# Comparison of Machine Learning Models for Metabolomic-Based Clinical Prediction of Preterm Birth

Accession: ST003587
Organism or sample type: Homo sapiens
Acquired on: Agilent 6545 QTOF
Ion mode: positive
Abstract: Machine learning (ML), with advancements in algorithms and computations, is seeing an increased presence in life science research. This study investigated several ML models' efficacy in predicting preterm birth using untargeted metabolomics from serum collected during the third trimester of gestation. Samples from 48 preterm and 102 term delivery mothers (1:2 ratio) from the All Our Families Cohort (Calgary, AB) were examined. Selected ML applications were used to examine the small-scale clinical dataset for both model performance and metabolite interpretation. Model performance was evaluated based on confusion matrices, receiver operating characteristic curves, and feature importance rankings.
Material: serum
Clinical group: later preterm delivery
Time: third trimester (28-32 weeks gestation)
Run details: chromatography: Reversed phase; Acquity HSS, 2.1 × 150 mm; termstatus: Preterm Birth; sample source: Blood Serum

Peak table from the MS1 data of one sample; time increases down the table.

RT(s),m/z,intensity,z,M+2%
443,177.007,6.3e2,-,-
443,245.050,5.3e2,-,-
443,158.962,3.0e3,-,-
443,337.161,2.1e3,1,-
443,296.255,7.6e2,-,-
443,231.097,6.2e2,-,-
443,269.079,5.9e2,-,-
444,233.113,9.2e2,-,-
444,158.153,8.0e2,-,-
444,400.169,6.3e2,-,-
444,402.168,1.7e3,1,-
444,387.204,1.5e3,1,-
445,315.163,9.9e2,2,-
445,129.057,8.1e2,-,-
445,605.355,1.2e3,-,-
445,367.171,2.9e3,1,-
445,307.100,8.7e2,-,-
445,230.247,7.1e2,-,-
445,318.166,5.6e2,-,-
446,367.125,8.7e2,1,-
446,606.238,8.2e2,-,-
446,260.931,7.7e2,-,-
446,231.143,7.3e2,-,-
446,481.274,4.2e3,1,-
446,371.098,3.6e3,1,-
446,230.143,3.2e3,2,-
446,107.967,3.1e3,-,-
446,240.129,3.0e3,2,-
446,188.000,2.6e3,-,-
446,388.087,2.5e3,-,-
446,355.195,2.5e3,2,-
446,405.077,1.8e3,-,-
446,365.124,1.7e3,-,-
446,183.069,1.5e3,-,-
446,325.093,1.5e3,-,-
446,257.106,1.5e3,-,-
446,475.256,1.5e3,1,-
446,512.202,1.5e3,1,-
446,243.941,1.4e3,-,-
446,319.082,1.3e3,-,-
446,482.738,1.2e3,2,-
446,373.663,1.1e3,-,-
446,191.996,7.4e2,-,-
446,574.173,7.0e2,-,-
446,623.228,6.9e2,-,-
446,305.911,5.9e2,-,-
446,377.191,5.7e2,-,-
446,245.620,5.6e2,-,-
446,259.136,5.5e2,-,-
446,263.123,2.4e3,1,-
446,190.000,1.8e3,-,-
446,349.156,1.8e3,1,-
446,109.101,1.5e3,-,-
446,366.181,1.3e3,-,-
446,456.283,1.2e3,2,-
446,488.225,1.1e3,-,-
446,511.232,1.1e3,-,-
446,369.188,1.0e3,2,-
446,145.122,9.8e2,-,-
446,140.068,9.1e2,-,-
446,374.166,8.9e2,2,-
446,456.074,7.2e2,-,-
446,376.183,7.1e2,-,-
446,352.199,6.4e2,-,-
446,179.069,6.0e2,-,-
446,401.219,6.0e2,-,-
446,175.953,5.8e2,-,-
446,473.065,5.7e2,-,-
446,277.921,5.4e2,-,-
447,248.117,2.0e3,-,-
447,356.194,1.8e3,2,-
447,357.192,8.8e2,-,-
447,321.083,8.3e2,-,-
447,525.254,6.5e2,-,-
447,223.048,1.0e3,-,-
447,589.248,6.9e2,-,-
447,283.128,5.7e2,-,-
447,276.156,1.9e3,-,-
448,364.116,7.0e2,-,-
448,343.206,6.0e2,-,-
448,150.072,3.1e3,-,-
448,57.069,1.8e3,-,-
448,313.096,8.9e2,-,-
448,385.182,6.5e2,-,-
449,245.114,2.4e3,-,-
449,392.728,1.8e3,2,-
449,290.268,1.2e3,-,-
449,369.223,6.0e2,-,-
449,387.233,5.9e2,-,-
449,172.028,2.3e3,-,-
449,175.080,1.1e3,-,-
449,409.182,8.6e2,-,-
449,112.990,7.3e2,-,-
449,211.169,6.9e2,-,-
449,289.139,6.9e2,-,-
449,417.159,6.8e2,-,-
450,170.083,2.1e3,2,-
450,313.197,1.7e3,-,-
450,310.200,1.3e3,-,-
450,292.189,1.2e3,-,-
450,315.176,1.1e3,-,-
450,283.653,6.8e2,-,-
450,155.106,6.7e2,-,-
450,281.135,1.5e3,-,-
450,318.075,1.4e3,-,-
450,151.566,6.3e2,-,-
450,353.156,5.5e2,-,-
450,359.201,9.7e2,-,-
451,259.129,1.5e3,-,-
451,150.091,7.0e2,-,-
451,365.155,6.0e2,-,-
451,263.161,4.0e3,1,-
451,293.135,3.7e3,1,-
451,236.134,5.5e2,-,-
451,293.171,1.8e3,1,-
451,217.120,1.7e3,-,-
451,311.146,1.1e3,-,-
451,235.130,8.7e2,-,-
451,271.151,6.4e2,-,-
452,295.187,2.5e3,1,-
452,249.145,1.2e3,-,-
452,243.157,5.8e2,-,-
452,211.130,2.3e3,-,-
452,277.140,1.6e3,-,-
452,572.343,9.2e2,-,-
452,403.229,6.7e2,-,-
452,462.278,2.6e3,-,-
452,288.289,1.2e3,-,-
453,550.331,1.3e3,1,-
453,440.265,2.5e3,2,-
453,484.291,2.1e3,1,-
453,418.754,9.7e2,2,-
453,396.741,6.8e2,-,-
453,506.304,1.9e3,2,-
453,528.318,1.7e3,2,-
453,321.164,1.1e3,2,-
453,681.437,1.1e3,1,-
453,233.107,9.3e2,-,-
453,451.287,5.9e2,-,-
454,367.210,2.4e3,1,-
454,295.150,1.6e3,1,-
454,232.601,8.5e2,-,-
454,769.489,6.8e2,-,-
454,309.143,6.7e2,-,-
454,616.370,5.7e2,-,-
454,184.169,2.3e3,1,-
454,418.252,2.0e3,1,-
454,637.411,9.5e2,-,-
454,594.357,7.2e2,-,-
454,572.845,6.5e2,-,-
454,272.258,6.0e2,-,-
454,473.300,5.6e2,-,-
454,396.239,1.7e3,-,-
454,725.463,1.0e3,-,-
454,212.088,8.5e2,-,-
454,451.228,7.3e2,-,-
454,550.832,7.1e2,-,-
454,402.247,6.5e2,-,-
455,393.187,3.1e3,1,-
455,484.793,1.1e3,-,-
455,374.226,1.1e3,-,-
455,593.385,5.5e2,-,-
455,462.780,1.1e3,-,-
455,219.135,6.2e2,-,-
456,158.153,3.3e3,-,-
456,302.213,2.5e3,1,-
457,199.132,6.1e2,-,-
457,239.125,2.0e3,-,-
457,423.197,1.4e3,-,-
457,148.562,6.6e2,-,-
458,289.176,7.1e2,-,-
458,239.161,6.7e2,-,-
458,301.140,1.6e3,-,-
459,409.218,1.7e3,1,-
459,89.507,2.2e3,-,-
459,335.182,1.8e3,1,-
459,421.181,3.4e3,1,-
459,142.976,1.1e3,-,-
459,172.169,6.7e2,-,-
459,491.281,6.1e2,-,-
460,304.284,2.4e3,1,-
460,133.557,5.5e2,-,-
460,447.255,7.4e2,-,-
460,279.119,7.4e2,-,-
460,236.164,6.2e2,-,-
460,122.096,1.2e3,-,-
460,249.109,8.3e2,-,-
460,244.263,2.6e3,-,-
460,425.242,6.4e2,-,-
461,307.150,1.5e3,-,-
461,98.096,1.2e3,-,-
461,285.168,5.9e2,-,-
462,267.156,1.1e3,-,-
462,315.215,9.0e2,-,-
462,206.117,2.6e3,-,-
462,203.104,1.6e3,-,-
462,128.951,1.5e3,-,-
462,289.141,1.2e3,-,-
462,229.198,8.9e2,-,-
462,353.156,5.7e2,-,-
